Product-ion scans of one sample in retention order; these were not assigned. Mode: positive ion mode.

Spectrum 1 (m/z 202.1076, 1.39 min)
75.044 41
83.049 50
84.045 77
84.960 38
97.065 28
99.044 100
110.060 27
111.044 57
125.060 48
128.071 43
142.086 40
143.070 25
170.081 25
202.107 52

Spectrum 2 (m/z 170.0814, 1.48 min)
82.065 17
83.049 32
84.045 13
86.060 10
96.045 10
98.060 8
110.060 28
111.044 73
128.071 100
128.951 6
138.055 17
152.071 11
153.055 6
170.081 16

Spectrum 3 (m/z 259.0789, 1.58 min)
95.049 2
99.027 2
100.076 2
100.112 5
101.060 2
111.044 4
125.060 4
129.018 4
149.059 2
153.055 2
167.071 2
199.109 2
200.092 2
259.079 100

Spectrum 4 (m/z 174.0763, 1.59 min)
86.060 14
88.076 8
96.044 20
100.039 25
114.055 21
117.055 14
128.071 85
132.066 100
142.050 24
156.066 23
174.077 13

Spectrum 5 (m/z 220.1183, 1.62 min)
82.065 8
83.049 24
84.045 24
86.060 9
97.029 8
98.060 8
110.060 19
111.044 55
126.055 33
128.071 65
152.071 13
156.066 14
170.081 100
188.092 25

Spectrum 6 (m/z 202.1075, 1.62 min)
75.044 55
84.045 100
84.960 28
97.065 21
98.060 26
99.044 38
110.060 29
111.044 21
125.060 32
126.055 45
140.071 19
142.086 49
152.071 27
202.107 56

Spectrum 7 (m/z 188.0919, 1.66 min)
82.065 13
83.049 48
84.045 69
86.060 18
110.060 25
111.044 76
114.055 24
126.055 41
128.071 100
129.055 23
146.081 26
156.066 16
170.081 47
188.092 33

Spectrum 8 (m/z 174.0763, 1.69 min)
85.029 7
86.060 14
88.076 9
96.044 19
98.060 4
100.039 14
114.055 21
114.091 6
117.055 31
128.071 93
132.066 100
142.050 18
156.066 24
174.076 13

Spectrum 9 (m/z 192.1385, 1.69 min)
100.076 2
119.049 30
119.994 2
133.065 2
174.091 3
174.128 2
192.138 100

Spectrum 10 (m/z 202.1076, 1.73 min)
75.044 24
83.049 14
84.045 100
98.060 36
99.044 30
110.060 18
111.044 18
124.076 12
125.060 16
126.055 74
128.071 10
140.071 38
142.086 28
202.107 26

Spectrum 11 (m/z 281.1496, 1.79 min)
122.071 2
123.079 4
127.039 2
219.112 2
219.150 1
235.109 1
245.129 24
263.103 3
263.139 24
281.150 100

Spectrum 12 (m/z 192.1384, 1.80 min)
97.065 1
100.076 1
105.070 1
119.049 22
119.993 1
133.065 3
146.060 1
146.097 2
174.091 2
174.128 2
192.138 100

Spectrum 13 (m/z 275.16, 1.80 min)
113.060 4
139.087 100
140.071 6
154.086 24
163.087 28
181.097 49
183.114 9
201.124 7
215.140 12
233.150 17
257.127 4

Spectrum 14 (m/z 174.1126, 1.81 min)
85.029 18
87.044 6
89.023 7
99.044 6
100.039 5
114.055 9
114.092 14
117.055 79
128.071 14
132.066 100
142.050 5
174.113 64

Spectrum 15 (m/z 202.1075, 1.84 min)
75.044 11
83.049 20
84.045 100
98.060 40
99.044 29
110.060 20
111.044 22
124.076 12
125.060 15
126.055 94
128.071 18
140.071 41
142.086 31
202.107 20

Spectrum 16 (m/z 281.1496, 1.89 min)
122.072 3
123.079 6
127.039 3
154.050 2
219.113 1
219.150 2
235.108 2
235.146 2
245.129 23
263.103 3
263.139 24
264.087 2
264.124 2
281.151 100

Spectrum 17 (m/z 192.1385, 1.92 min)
100.076 2
119.049 22
133.065 1
146.097 1
174.091 3
174.128 2
192.138 100

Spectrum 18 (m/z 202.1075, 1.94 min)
83.049 87
84.045 100
98.060 59
99.044 49
110.060 44
111.044 74
125.060 35
126.055 66
128.071 75
140.071 63
142.086 66
152.071 31
170.081 44
202.107 52

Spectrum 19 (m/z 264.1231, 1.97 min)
84.045 8
111.044 4
126.055 17
128.071 5
140.071 6
154.050 4
169.050 5
196.061 4
214.071 4
214.107 6
218.117 5
232.117 6
246.112 14
264.123 100

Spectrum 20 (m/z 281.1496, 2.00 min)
122.071 2
123.079 5
221.129 1
235.111 1
245.129 25
263.104 2
263.139 22
264.122 1
281.150 100

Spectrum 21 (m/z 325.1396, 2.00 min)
111.044 4
261.122 6
262.107 6
263.139 4
265.117 4
279.134 9
280.119 7
289.118 18
293.112 4
293.144 7
307.091 7
307.129 36
308.112 11
325.140 100

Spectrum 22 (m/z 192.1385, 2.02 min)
100.076 1
119.049 21
119.994 1
164.071 1
174.091 4
174.127 2
192.138 100

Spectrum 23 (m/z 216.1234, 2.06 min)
83.049 5
111.044 4
113.060 4
124.076 3
125.060 4
129.055 4
142.087 5
152.071 5
154.123 10
156.065 4
156.102 3
184.097 3
198.076 4
216.123 100

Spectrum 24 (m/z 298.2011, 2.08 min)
80.050 8
83.086 7
95.086 7
126.055 30
127.039 12
137.096 9
139.039 9
164.107 16
168.102 25
186.113 53
280.121 12
280.190 39
281.112 7
298.201 100

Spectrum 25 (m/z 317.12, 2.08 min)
83.049 1
109.065 1
110.060 1
111.044 1
135.081 1
141.054 1
159.081 1
161.096 1
167.070 1
178.123 1
191.069 1
299.135 1
300.108 1
317.120 100

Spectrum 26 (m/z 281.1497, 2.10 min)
245.129 29
263.105 2
263.139 24
264.123 2
281.150 100

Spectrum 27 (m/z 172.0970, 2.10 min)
83.049 4
85.065 13
95.049 9
96.044 74
98.060 8
110.060 10
112.076 17
113.060 59
130.086 5
131.070 4
148.977 4
154.086 30
172.097 100

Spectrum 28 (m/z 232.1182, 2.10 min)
84.045 16
85.029 10
96.044 7
98.060 63
111.044 12
112.076 10
126.055 18
128.071 7
138.055 9
140.071 100
155.070 12
182.081 9
196.097 8
214.107 6

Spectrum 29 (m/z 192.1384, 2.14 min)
86.060 1
100.076 1
101.060 1
107.086 1
119.049 18
132.080 1
133.065 1
146.096 1
148.112 1
164.108 1
174.091 4
174.128 1
177.115 1
192.138 100

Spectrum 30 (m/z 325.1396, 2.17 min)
81.034 5
87.044 6
173.096 5
247.108 5
261.125 6
262.108 5
275.103 6
279.134 9
289.117 7
290.103 5
307.091 9
307.129 45
308.115 9
325.140 100

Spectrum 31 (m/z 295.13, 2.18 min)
140.070 4
231.112 5
232.097 4
233.129 9
234.113 4
249.124 5
251.140 4
259.107 6
263.103 7
277.083 4
277.118 30
277.154 6
278.104 7
295.129 100

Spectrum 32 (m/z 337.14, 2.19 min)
87.044 4
99.044 4
111.044 5
176.092 4
273.121 4
275.139 5
277.117 4
291.133 7
301.118 10
305.112 5
319.091 5
319.128 31
320.110 5
337.140 100

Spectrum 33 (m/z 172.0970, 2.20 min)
85.065 11
95.049 8
96.044 67
98.060 9
110.060 9
112.076 26
113.060 53
116.071 9
130.086 6
131.070 4
140.107 10
148.977 6
154.086 30
172.097 100

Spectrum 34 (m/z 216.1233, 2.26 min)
97.065 10
98.060 100
113.060 49
124.076 23
125.060 29
140.071 67
142.086 27
154.086 18
156.102 39
166.086 22
172.097 16
184.097 28
198.113 13
216.123 57

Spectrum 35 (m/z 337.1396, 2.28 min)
246.100 2
259.107 3
273.123 4
275.139 5
277.117 4
287.103 3
291.134 5
301.117 11
305.113 5
319.090 4
319.128 29
319.165 3
320.116 3
337.140 100

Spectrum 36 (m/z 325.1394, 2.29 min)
81.034 8
163.043 6
231.112 5
247.110 8
261.123 7
262.107 7
275.103 11
279.133 9
289.118 11
293.113 8
307.093 7
307.129 61
308.111 12
325.140 100

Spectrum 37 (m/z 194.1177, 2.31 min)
107.049 1
124.039 1
124.051 2
134.096 3
135.044 15
136.076 4
137.083 3
148.112 8
162.091 7
166.086 4
176.072 3
176.107 29
176.143 6
194.118 100

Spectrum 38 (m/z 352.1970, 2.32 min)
83.049 13
85.029 38
88.076 27
97.065 23
98.060 15
112.076 18
142.087 14
143.070 26
144.102 32
160.097 100
174.113 100
320.171 59
334.134 14
334.186 16

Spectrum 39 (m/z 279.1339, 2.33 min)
83.049 3
85.029 4
97.029 3
111.044 5
127.039 6
128.071 6
149.024 6
170.081 14
202.108 8
233.132 3
247.108 3
261.124 15
262.107 3
279.135 100

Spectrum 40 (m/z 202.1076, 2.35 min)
83.049 86
84.045 58
86.060 23
100.076 23
110.060 85
111.044 75
125.060 30
126.055 23
128.071 100
142.086 34
152.071 42
170.081 51
184.097 19
202.106 29

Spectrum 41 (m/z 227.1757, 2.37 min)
79.054 2
96.081 20
97.065 1
100.112 2
113.107 4
114.091 13
209.165 22
227.176 100

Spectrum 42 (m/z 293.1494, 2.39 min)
85.029 2
108.081 3
111.044 2
135.092 2
136.076 4
139.039 4
154.087 2
165.054 2
169.050 3
247.144 3
263.139 3
275.103 2
275.139 5
293.150 100

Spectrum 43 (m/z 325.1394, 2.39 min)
124.076 6
220.097 6
237.087 6
261.122 9
262.106 7
263.139 6
279.133 18
280.119 6
281.150 7
289.119 15
307.091 6
307.129 40
308.114 11
325.140 100

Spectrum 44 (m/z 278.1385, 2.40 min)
84.045 3
102.091 6
111.044 3
126.055 5
128.071 4
158.081 15
196.097 6
232.133 3
246.094 3
246.134 4
260.091 3
260.127 5
260.165 3
278.139 100

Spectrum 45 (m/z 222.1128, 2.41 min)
91.054 10
147.068 11
148.076 4
161.084 6
176.107 51
204.102 70
204.140 3
222.113 100

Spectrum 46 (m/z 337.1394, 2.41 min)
273.123 6
274.108 4
275.139 6
277.117 4
291.134 7
293.149 6
301.118 6
302.104 4
305.113 5
319.090 6
319.129 34
319.165 6
320.116 7
337.140 100

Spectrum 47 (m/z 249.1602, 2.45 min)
214.123 8
231.150 100
249.159 51

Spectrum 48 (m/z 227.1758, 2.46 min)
79.054 2
96.081 20
100.112 1
113.107 4
114.092 14
115.076 1
209.165 23
227.176 100

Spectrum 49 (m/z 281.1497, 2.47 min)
123.080 2
124.076 2
195.113 2
219.151 2
235.108 2
235.146 2
245.129 19
246.113 2
249.125 2
263.106 6
263.139 23
264.087 2
264.122 3
281.150 100

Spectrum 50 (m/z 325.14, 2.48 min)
87.044 6
218.117 6
235.145 7
261.122 9
262.106 8
265.118 6
279.134 25
289.118 15
290.101 6
293.114 11
293.161 8
307.129 48
308.114 13
325.140 100

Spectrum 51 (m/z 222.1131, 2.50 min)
88.076 6
147.068 16
148.076 5
161.084 6
176.107 71
204.102 91
222.113 100

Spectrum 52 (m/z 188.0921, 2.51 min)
84.045 5
96.044 16
100.039 24
100.076 10
102.091 11
111.044 4
114.055 12
128.071 14
142.050 24
142.086 100
146.081 49
170.081 22
188.092 12

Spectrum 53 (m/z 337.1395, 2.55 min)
170.081 8
273.120 6
275.139 5
277.118 6
291.133 12
293.150 6
301.116 6
305.113 9
319.090 6
319.129 35
319.166 9
320.112 7
320.159 5
337.139 100

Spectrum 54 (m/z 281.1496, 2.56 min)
122.071 3
123.079 4
124.076 3
165.078 4
193.099 3
218.117 2
219.150 3
235.145 2
245.129 16
249.094 3
263.109 7
263.139 25
264.124 4
281.150 100

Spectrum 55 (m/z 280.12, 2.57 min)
127.039 7
160.076 8
174.091 10
189.079 5
202.086 20
204.102 5
220.097 8
230.081 6
234.112 14
248.091 33
262.107 76
262.149 4
262.181 5
280.118 100

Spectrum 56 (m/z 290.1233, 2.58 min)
84.045 5
96.044 6
98.060 7
126.055 18
138.055 100
144.066 22
168.066 17
186.076 11

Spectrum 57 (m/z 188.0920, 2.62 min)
84.045 10
96.045 16
100.039 23
100.076 12
102.091 9
110.060 6
111.044 9
114.055 15
128.071 30
142.050 26
142.086 100
146.081 55
170.081 29
188.092 14

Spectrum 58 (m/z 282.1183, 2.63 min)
127.039 46
137.023 6
169.050 25
197.045 100
233.066 5
264.120 5

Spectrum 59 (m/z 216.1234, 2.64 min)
86.060 16
87.081 32
97.065 38
100.076 17
111.081 21
124.076 22
125.060 85
139.075 35
142.086 34
156.102 16
157.086 100
184.097 16
198.113 18
216.123 36

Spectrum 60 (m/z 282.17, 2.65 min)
127.039 28
137.023 4
169.050 16
197.045 61
208.133 3
233.066 3
246.111 3
264.089 3
264.120 8
265.119 3
282.170 100

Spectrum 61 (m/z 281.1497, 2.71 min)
124.076 2
133.101 2
147.092 16
165.103 3
218.118 2
231.114 3
235.145 2
236.092 2
245.130 5
249.123 3
263.104 3
263.139 19
264.123 3
281.150 100

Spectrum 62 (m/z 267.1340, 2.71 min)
99.044 2
117.055 3
124.076 2
161.096 2
203.120 5
204.103 2
221.130 7
231.114 22
235.108 3
249.124 50
250.107 6
267.134 100

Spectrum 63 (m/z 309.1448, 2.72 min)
124.076 6
245.127 5
246.112 6
247.144 6
249.125 5
263.139 7
265.155 4
273.123 8
274.107 6
277.118 6
291.097 8
291.134 32
292.118 9
309.145 100

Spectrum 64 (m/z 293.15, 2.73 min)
85.028 4
110.060 3
113.071 4
136.076 3
173.093 4
216.124 2
233.095 3
247.107 4
247.147 3
261.123 4
275.104 4
275.139 20
276.123 2
293.151 100

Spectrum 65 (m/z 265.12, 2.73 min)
203.118 6
219.116 4
221.129 14
229.098 48
247.108 71
247.145 14
248.091 4
248.128 3
265.119 100

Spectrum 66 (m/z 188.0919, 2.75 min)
82.029 5
86.060 20
96.044 17
114.055 43
128.071 100
142.086 4
146.081 82
156.066 35
188.092 8

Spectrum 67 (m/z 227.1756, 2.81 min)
83.086 4
100.112 100
209.165 29
227.176 38

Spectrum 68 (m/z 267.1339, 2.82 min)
124.076 3
133.101 4
161.096 4
203.120 5
221.131 6
222.112 5
223.144 4
231.114 22
235.109 5
249.091 4
249.124 51
249.160 4
250.107 9
267.134 100

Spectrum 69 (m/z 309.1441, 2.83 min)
124.076 5
133.101 5
245.127 5
246.113 6
247.145 5
259.108 4
263.139 6
273.122 9
274.106 5
277.118 6
291.097 8
291.134 34
292.118 9
309.145 100

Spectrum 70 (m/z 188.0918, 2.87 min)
82.029 5
86.060 19
96.044 15
114.055 44
128.071 100
146.081 82
156.066 39
188.092 9

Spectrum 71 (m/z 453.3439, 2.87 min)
100.112 40
209.165 25
227.176 100

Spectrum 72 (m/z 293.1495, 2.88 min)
99.044 3
110.060 2
122.060 2
139.039 2
206.118 27
231.150 4
247.107 2
247.145 8
249.160 3
261.125 3
275.103 3
275.139 17
276.124 2
293.150 100

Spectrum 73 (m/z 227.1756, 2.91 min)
83.086 4
100.112 100
209.165 33
227.176 45

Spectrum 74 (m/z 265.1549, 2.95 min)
120.081 4
174.092 2
203.119 2
219.114 3
219.150 12
229.135 3
233.128 3
247.109 11
247.144 50
248.128 2
265.156 100

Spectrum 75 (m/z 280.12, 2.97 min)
174.091 5
188.070 5
189.078 8
202.086 8
220.098 5
230.081 4
234.112 5
248.092 100
262.105 18
262.180 7
280.118 65

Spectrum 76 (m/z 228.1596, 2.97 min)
100.112 8
101.115 7
111.044 4
119.086 16
128.071 4
133.101 13
136.112 32
154.123 27
156.102 6
168.065 5
178.123 4
210.114 6
210.149 25
228.159 100

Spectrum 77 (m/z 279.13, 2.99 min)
95.049 8
149.023 16
177.104 7
217.136 7
219.115 7
229.098 16
233.131 14
234.112 8
235.145 6
247.108 19
247.143 7
261.124 100
261.160 15
262.107 8

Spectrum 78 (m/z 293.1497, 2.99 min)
85.029 3
97.029 2
111.044 3
127.039 5
127.050 2
162.091 3
169.050 2
247.146 3
248.129 2
261.124 5
275.103 3
275.139 18
276.124 3
293.150 100

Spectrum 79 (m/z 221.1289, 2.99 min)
175.124 11
188.094 6
203.118 100
221.129 82

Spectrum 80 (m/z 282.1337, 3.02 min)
162.091 4
176.107 11
190.086 4
194.117 5
204.102 23
218.117 4
222.149 4
232.097 14
236.128 15
246.112 4
250.107 8
264.087 7
264.123 93
282.134 100

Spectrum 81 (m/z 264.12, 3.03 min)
177.102 11
190.123 3
192.115 5
200.108 3
204.102 4
204.139 3
218.118 10
232.098 7
246.112 70
246.152 6
264.124 100

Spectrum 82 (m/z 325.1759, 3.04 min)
108.081 11
124.076 14
136.076 100
153.102 64
155.070 14
173.096 10
218.118 21
250.143 14
278.139 45
279.133 10
307.128 26
307.166 17
308.113 10
325.178 89

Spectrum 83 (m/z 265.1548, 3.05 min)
219.150 15
247.112 5
247.144 56
265.155 100

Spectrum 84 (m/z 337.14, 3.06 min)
99.044 5
111.044 6
138.092 9
139.039 8
169.050 12
273.120 6
277.118 7
291.133 10
301.116 10
305.113 13
319.129 35
319.165 11
320.116 8
337.139 100

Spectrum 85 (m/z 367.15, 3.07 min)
138.055 13
289.116 14
303.127 18
304.117 12
307.128 14
317.113 33
321.142 17
331.123 20
335.124 29
349.099 14
349.139 66
349.178 13
350.125 18
367.149 100

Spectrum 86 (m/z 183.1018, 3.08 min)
93.070 37
95.086 40
97.065 27
99.044 100
109.101 31
123.080 64
124.076 49
125.060 80
137.096 64
147.081 30
155.107 40
165.091 82
165.111 75
183.102 61

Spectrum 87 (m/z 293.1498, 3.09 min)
124.076 1
159.081 2
206.105 4
215.121 2
220.121 2
233.131 3
247.144 4
248.129 3
249.160 2
261.124 5
275.106 4
275.139 17
276.123 2
293.150 100

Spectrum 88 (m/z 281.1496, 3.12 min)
189.103 15
203.119 5
217.084 2
231.113 4
235.146 5
236.128 2
249.124 10
263.108 4
263.139 59
264.122 5
281.150 100

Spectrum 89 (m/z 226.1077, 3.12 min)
81.070 7
109.065 6
117.102 5
137.060 93
165.055 4
166.086 4
180.101 7
194.045 5
208.097 92
208.133 4
209.081 12
226.108 100

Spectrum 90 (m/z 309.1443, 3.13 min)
113.060 9
135.047 15
160.076 11
162.091 11
202.123 14
230.118 20
247.144 37
248.128 10
263.138 11
265.155 58
277.118 13
291.134 32
292.116 10
309.145 100

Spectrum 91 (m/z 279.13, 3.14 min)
124.076 4
147.092 100
149.023 8
176.107 5
229.099 5
233.131 7
234.112 4
243.115 6
247.109 9
247.145 5
261.124 38
261.160 5
262.108 7

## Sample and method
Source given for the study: environmental samples
Mass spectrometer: Q Exactive
Preparation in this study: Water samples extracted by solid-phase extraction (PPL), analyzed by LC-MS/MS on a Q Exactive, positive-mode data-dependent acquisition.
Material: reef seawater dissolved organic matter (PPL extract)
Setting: coral reef, Moorea
Extract: solid-phase extraction (PPL)
Project: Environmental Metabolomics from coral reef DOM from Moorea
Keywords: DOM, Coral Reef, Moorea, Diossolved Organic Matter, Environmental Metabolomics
